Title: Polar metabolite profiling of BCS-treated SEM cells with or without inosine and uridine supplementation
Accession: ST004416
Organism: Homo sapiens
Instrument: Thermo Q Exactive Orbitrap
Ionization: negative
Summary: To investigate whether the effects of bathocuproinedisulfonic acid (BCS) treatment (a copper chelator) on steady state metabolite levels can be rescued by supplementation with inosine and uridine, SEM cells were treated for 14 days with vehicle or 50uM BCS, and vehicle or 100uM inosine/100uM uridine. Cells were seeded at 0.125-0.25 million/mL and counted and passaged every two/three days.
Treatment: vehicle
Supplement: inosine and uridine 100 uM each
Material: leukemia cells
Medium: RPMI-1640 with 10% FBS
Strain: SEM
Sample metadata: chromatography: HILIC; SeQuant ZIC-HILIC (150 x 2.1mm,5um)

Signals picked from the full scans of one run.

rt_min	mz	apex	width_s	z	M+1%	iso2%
9.87	578.960	1.9e5	23	-	-	-
9.87	359.007	1.5e5	8	-	-	-
9.87	279.072	1.3e5	22	-	-	-
9.87	579.102	1.2e5	12	-	-	-
9.87	445.053	9.7e4	5	-	-	-
9.87	229.036	9.6e4	23	-	-	-
9.87	458.902	9.3e4	28	-	-	-
9.87	157.088	5.9e4	14	-	-	-
9.89	127.005	1.4e6	31	-	-	-
9.89	303.036	6.6e5	16	-	-	-
9.89	461.057	2.4e5	13	1	23	-
9.89	273.073	1.7e5	13	-	-	-
9.89	507.044	1.0e5	5	-	-	-
9.89	390.982	7.6e4	22	-	-	-
9.89	279.939	6.8e4	6	-	-	-
9.89	162.021	6.2e4	22	-	-	-
9.89	325.042	5.9e4	8	-	-	-
9.89	166.052	5.5e4	9	-	-	-
9.90	317.032	1.4e6	15	1	9	12
9.90	360.026	7.4e5	15	-	-	-
9.90	175.020	4.4e5	7	-	-	-
9.90	376.041	3.8e5	5	-	-	-
9.90	316.036	3.7e5	15	-	-	-
9.90	347.043	3.2e5	5	-	-	-
9.90	295.885	2.9e5	26	-	-	-
9.90	175.016	2.8e5	8	-	-	-
9.90	164.058	2.0e5	13	-	-	-
9.90	467.084	2.0e5	18	-	-	-
9.90	521.059	1.8e5	11	-	-	-
9.90	259.046	1.8e5	32	-	-	-
9.90	175.086	1.7e5	5	-	-	-
9.90	281.051	1.3e5	22	-	-	-
9.90	197.009	1.2e5	8	-	-	-
9.90	345.058	1.2e5	14	-	-	-
9.90	417.067	7.4e4	26	-	-	-
9.90	187.098	6.1e4	6	-	-	-
9.92	321.047	9.4e5	15	1	15	-
9.92	297.883	2.1e5	36	-	-	-
9.92	477.069	1.3e5	18	-	-	-
9.92	391.089	1.1e5	16	-	-	-
